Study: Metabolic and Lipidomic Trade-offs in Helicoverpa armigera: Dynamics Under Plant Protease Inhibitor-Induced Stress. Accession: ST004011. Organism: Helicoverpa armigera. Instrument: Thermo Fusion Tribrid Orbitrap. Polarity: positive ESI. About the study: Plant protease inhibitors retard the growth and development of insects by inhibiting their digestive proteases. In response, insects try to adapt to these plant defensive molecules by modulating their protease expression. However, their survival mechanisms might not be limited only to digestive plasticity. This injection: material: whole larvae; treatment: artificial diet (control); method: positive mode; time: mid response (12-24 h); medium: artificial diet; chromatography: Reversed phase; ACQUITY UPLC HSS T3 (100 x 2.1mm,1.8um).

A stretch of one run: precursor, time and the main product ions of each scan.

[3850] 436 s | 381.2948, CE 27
trace, up to 4%: m/z 173.4971
dominant, over 50%: m/z 381.2948

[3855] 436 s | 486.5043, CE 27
trace, up to 4%: m/z 91.9711, 137.9569, 159.0428, 180.0640, 229.2344, 398.6867, 456.2283
minor, 4 to 15%: m/z 133.1002, 134.1037, 228.2306, 284.2926, 285.2971, 312.3228, 313.3269
major, 15 to 50%: m/z 486.5041
dominant, over 50%: m/z 256.2618, 257.2651

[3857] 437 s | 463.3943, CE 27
trace, up to 4%: m/z 150.0427, 168.0538, 225.0410, 226.0419, 325.9847, 343.9945
minor, 4 to 15%: m/z 91.0569, 149.0439, 167.0544, 341.0157, 361.0224
major, 15 to 50%: m/z 342.0157, 359.0259, 430.0867
dominant, over 50%: m/z 360.0263

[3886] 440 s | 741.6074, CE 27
trace, up to 4%: m/z 156.0690, 381.3231, 383.3301, 408.1038, 408.1322, 706.5944
minor, 4 to 15%: m/z 440.3388
dominant, over 50%: m/z 381.2946, 382.2982, 383.3011

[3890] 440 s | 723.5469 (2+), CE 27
minor, 4 to 15%: m/z 81.6698, 84.0439, 86.4594, 88.5624, 96.4687, 101.0703, 105.6397, 108.4760, 169.4977, 176.5523, 179.6524, 198.5893, 213.8582, 378.3163, 526.7101, 567.7884, 570.4424
major, 15 to 50%: m/z 130.0494, 147.0755, 259.2050, 388.2465, 405.2714, 406.2575, 423.2842, 441.2932
dominant, over 50%: m/z 129.0650, 173.4982, 277.2147

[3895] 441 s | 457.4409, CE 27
trace, up to 4%: m/z 88.0753, 102.0908, 218.2101, 219.2134, 228.2308, 229.2343, 255.2303, 256.2336
minor, 4 to 15%: m/z 283.2613
major, 15 to 50%: m/z 200.1997, 201.2031, 284.2646
dominant, over 50%: m/z 457.4416

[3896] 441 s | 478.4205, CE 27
minor, 4 to 15%: m/z 228.2305
dominant, over 50%: m/z 200.1995, 478.4198

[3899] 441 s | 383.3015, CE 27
minor, 4 to 15%: m/z 95.0850, 109.0635, 109.1005, 184.2285
dominant, over 50%: m/z 383.3013

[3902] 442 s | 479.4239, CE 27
trace, up to 4%: m/z 84.0801, 98.9831, 101.8742, 131.9644, 159.1776, 185.9202, 216.9205, 228.2300, 229.2341, 321.3093, 327.2417, 327.2645, 329.7904, 339.8228, 382.1336
major, 15 to 50%: m/z 200.1996, 201.2030
dominant, over 50%: m/z 479.4234

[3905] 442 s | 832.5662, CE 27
trace, up to 4%: m/z 86.0957, 124.9989
dominant, over 50%: m/z 184.0721

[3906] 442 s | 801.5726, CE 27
minor, 4 to 15%: m/z 88.9960, 97.1261, 211.8970, 408.0682
major, 15 to 50%: m/z 184.0718, 359.2448, 415.2704, 663.5199, 681.5289
dominant, over 50%: m/z 323.2238, 341.2337, 397.2596, 443.2642

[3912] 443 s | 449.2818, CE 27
trace, up to 4%: m/z 381.2666
minor, 4 to 15%: m/z 329.2402
major, 15 to 50%: m/z 90.9762
dominant, over 50%: m/z 381.2949

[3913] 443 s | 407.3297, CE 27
trace, up to 4%: m/z 101.9938, 123.1162, 142.9241, 147.0756, 147.1161, 234.9750
minor, 4 to 15%: m/z 95.0851, 130.0493, 360.3211, 405.7770
major, 15 to 50%: m/z 407.3301
dominant, over 50%: m/z 361.3248

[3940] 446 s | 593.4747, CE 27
minor, 4 to 15%: m/z 109.1006, 117.0904, 121.1005, 123.1162, 137.1318, 148.8180, 148.8273, 148.8392, 148.8701, 149.1314, 151.1108, 177.1116, 179.1423, 261.2191, 389.3396, 452.2302, 496.1512, 519.5248
major, 15 to 50%: m/z 81.0693, 89.0591, 95.0849, 133.0851, 142.9378, 148.8485, 277.2147, 279.2303, 295.2253
dominant, over 50%: m/z 164.9194

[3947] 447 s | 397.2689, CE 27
dominant, over 50%: m/z 95.0848, 196.8014, 312.0416, 380.3863

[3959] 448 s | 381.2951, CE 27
trace, up to 4%: m/z 173.4998
dominant, over 50%: m/z 381.2947

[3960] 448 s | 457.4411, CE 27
trace, up to 4%: m/z 88.0752, 102.0909, 218.2099, 219.2135, 228.2306, 229.2341, 255.2301, 256.2336
minor, 4 to 15%: m/z 283.2612
major, 15 to 50%: m/z 200.1996, 201.2030, 284.2645
dominant, over 50%: m/z 457.4413

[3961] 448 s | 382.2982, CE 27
trace, up to 4%: m/z 126.0902, 156.9767, 277.7139
dominant, over 50%: m/z 382.2983

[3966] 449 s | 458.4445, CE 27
trace, up to 4%: m/z 80.8817, 228.2310, 229.2340, 230.2368, 255.2305, 256.2339, 257.2362, 289.8191, 408.7529
minor, 4 to 15%: m/z 202.2061, 283.2617, 285.2674
major, 15 to 50%: m/z 200.1995, 201.2031, 284.2646
dominant, over 50%: m/z 458.4445

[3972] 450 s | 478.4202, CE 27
trace, up to 4%: m/z 116.9577, 141.8156, 148.8105, 148.8298, 148.8595, 148.8680, 158.9631, 196.1346
minor, 4 to 15%: m/z 148.8393, 148.8506, 228.2309, 337.2710
dominant, over 50%: m/z 200.1996, 478.4202

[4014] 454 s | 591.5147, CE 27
trace, up to 4%: m/z 80.9434, 87.0619, 109.0644, 164.9192, 167.0471, 191.1040, 231.9009, 256.8871, 305.2082, 406.1264, 480.4189
minor, 4 to 15%: m/z 219.1729, 220.1758
major, 15 to 50%: m/z 312.3240, 313.3270
dominant, over 50%: m/z 591.5128

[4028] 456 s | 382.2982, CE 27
minor, 4 to 15%: m/z 95.0848, 125.8295, 137.1045, 141.8575, 197.2540, 278.0555, 301.1182, 348.0026
dominant, over 50%: m/z 382.2984

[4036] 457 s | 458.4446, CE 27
trace, up to 4%: m/z 148.8271, 148.8363, 148.8477, 148.8578, 219.2140, 228.2307, 229.2335, 230.2369, 240.2633, 255.2297, 256.2333, 257.2366, 263.8347, 402.2248
minor, 4 to 15%: m/z 202.2059, 283.2609
major, 15 to 50%: m/z 200.1995, 201.2030, 284.2641, 285.2676
dominant, over 50%: m/z 458.4443

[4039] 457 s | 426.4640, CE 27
trace, up to 4%: m/z 230.2458
dominant, over 50%: m/z 426.4638

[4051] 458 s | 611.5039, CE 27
minor, 4 to 15%: m/z 119.9009
major, 15 to 50%: m/z 81.0694, 109.1008, 135.1165, 137.1319, 173.1167, 261.2208, 278.2185, 295.2255, 296.2289, 317.2073, 333.2029, 407.6826, 407.7922, 594.0176
dominant, over 50%: m/z 95.0852, 277.2155, 279.2298, 280.2335

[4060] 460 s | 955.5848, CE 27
trace, up to 4%: m/z 79.0581, 97.9268, 164.9194, 344.0441, 408.0897, 431.0473, 614.7871, 635.1391, 696.3470, 863.2130, 866.2602, 886.4799, 921.5131, 922.7634
dominant, over 50%: m/z 955.5848

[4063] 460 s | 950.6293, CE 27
trace, up to 4%: m/z 469.2202, 525.2817
dominant, over 50%: m/z 259.1674

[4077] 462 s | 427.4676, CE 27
trace, up to 4%: m/z 150.9406, 161.0281, 174.9708, 192.1564, 230.2460, 300.3747, 407.8418
dominant, over 50%: m/z 427.4673

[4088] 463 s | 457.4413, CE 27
trace, up to 4%: m/z 88.0752, 102.0908, 218.2103, 219.2134, 228.2307, 229.2341, 255.2302, 256.2336, 401.2219
minor, 4 to 15%: m/z 283.2611
major, 15 to 50%: m/z 200.1996, 201.2030, 284.2645
dominant, over 50%: m/z 457.4413

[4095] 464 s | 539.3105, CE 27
dominant, over 50%: m/z 142.9377

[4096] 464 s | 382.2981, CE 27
minor, 4 to 15%: m/z 287.8272, 329.0373, 331.8352, 355.1738
dominant, over 50%: m/z 382.2984

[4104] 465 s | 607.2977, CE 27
minor, 4 to 15%: m/z 142.9376
dominant, over 50%: m/z 164.9194

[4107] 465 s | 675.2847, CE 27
trace, up to 4%: m/z 184.0721, 261.1442, 551.3043
major, 15 to 50%: m/z 142.9377
dominant, over 50%: m/z 164.9194, 232.9063

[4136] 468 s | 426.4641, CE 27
trace, up to 4%: m/z 173.5004
dominant, over 50%: m/z 426.4639

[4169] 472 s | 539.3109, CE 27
dominant, over 50%: m/z 142.9376

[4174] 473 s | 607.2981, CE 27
trace, up to 4%: m/z 539.3128
minor, 4 to 15%: m/z 142.9376
dominant, over 50%: m/z 164.9194

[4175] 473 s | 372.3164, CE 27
trace, up to 4%: m/z 83.0485, 109.1002, 116.0698, 123.1163, 159.9423
major, 15 to 50%: m/z 101.0592, 102.0624, 112.0469, 130.0572, 148.0675
dominant, over 50%: m/z 111.0435, 129.0538, 147.0643

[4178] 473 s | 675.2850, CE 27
trace, up to 4%: m/z 184.0716, 315.9434, 407.3714, 407.4425, 440.1309, 539.3098, 551.3055
major, 15 to 50%: m/z 142.9376
dominant, over 50%: m/z 164.9194, 232.9062

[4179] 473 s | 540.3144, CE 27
trace, up to 4%: m/z 283.2611
minor, 4 to 15%: m/z 123.1160, 177.1109, 327.1995, 479.2832
major, 15 to 50%: m/z 89.0592, 133.0851, 340.3187
dominant, over 50%: m/z 142.9377

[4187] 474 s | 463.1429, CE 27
trace, up to 4%: m/z 168.0538, 226.0421, 325.9844, 343.9951
minor, 4 to 15%: m/z 91.0569, 149.0439, 167.0543, 225.0413, 341.0154
major, 15 to 50%: m/z 342.0159, 359.0258, 430.0866
dominant, over 50%: m/z 360.0262

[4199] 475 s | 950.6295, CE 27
minor, 4 to 15%: m/z 203.1053
dominant, over 50%: m/z 259.1673

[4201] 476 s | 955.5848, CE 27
trace, up to 4%: m/z 77.8723, 96.8739, 123.1303, 139.1084, 178.8074, 194.0563, 227.2510, 383.8146, 406.2526, 406.3154, 587.8745, 869.3506
minor, 4 to 15%: m/z 164.9190
dominant, over 50%: m/z 955.5842

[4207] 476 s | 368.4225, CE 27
trace, up to 4%: m/z 173.5015
dominant, over 50%: m/z 368.4223

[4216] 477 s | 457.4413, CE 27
trace, up to 4%: m/z 85.0280, 157.8532, 228.2305, 229.2341, 255.2296, 256.2330, 265.2408, 406.0951, 406.1328
minor, 4 to 15%: m/z 283.2612
major, 15 to 50%: m/z 200.1995, 201.2030, 284.2646
dominant, over 50%: m/z 457.4413

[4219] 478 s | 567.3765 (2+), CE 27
trace, up to 4%: m/z 81.2153, 81.9565, 115.9291, 127.8265, 158.9627, 173.5009, 175.7264, 198.3429, 281.7795, 291.1022, 317.4022, 362.9222, 549.3633, 867.6137, 884.4095, 957.1201
minor, 4 to 15%: m/z 226.9499
dominant, over 50%: m/z 567.3762

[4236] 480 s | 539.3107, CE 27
dominant, over 50%: m/z 142.9377

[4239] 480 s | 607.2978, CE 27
trace, up to 4%: m/z 539.3111
major, 15 to 50%: m/z 142.9377
dominant, over 50%: m/z 164.9194

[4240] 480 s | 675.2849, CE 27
trace, up to 4%: m/z 408.7645, 539.3115
major, 15 to 50%: m/z 142.9377
dominant, over 50%: m/z 164.9195, 232.9063

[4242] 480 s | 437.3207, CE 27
trace, up to 4%: m/z 149.0222, 150.0258, 156.1374, 336.3594, 368.3869, 395.3969, 408.4175
minor, 4 to 15%: m/z 100.0750, 406.4009
major, 15 to 50%: m/z 84.0804
dominant, over 50%: m/z 377.3864, 437.3206

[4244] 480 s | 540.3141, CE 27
trace, up to 4%: m/z 123.1160, 148.8223, 148.8324, 148.8633, 200.9508, 283.1725, 479.2854
minor, 4 to 15%: m/z 89.0593, 148.8431, 177.1108, 327.1993, 340.3184
major, 15 to 50%: m/z 133.0852
dominant, over 50%: m/z 142.9377

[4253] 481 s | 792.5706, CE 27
trace, up to 4%: m/z 86.0957, 792.5684
dominant, over 50%: m/z 184.0720
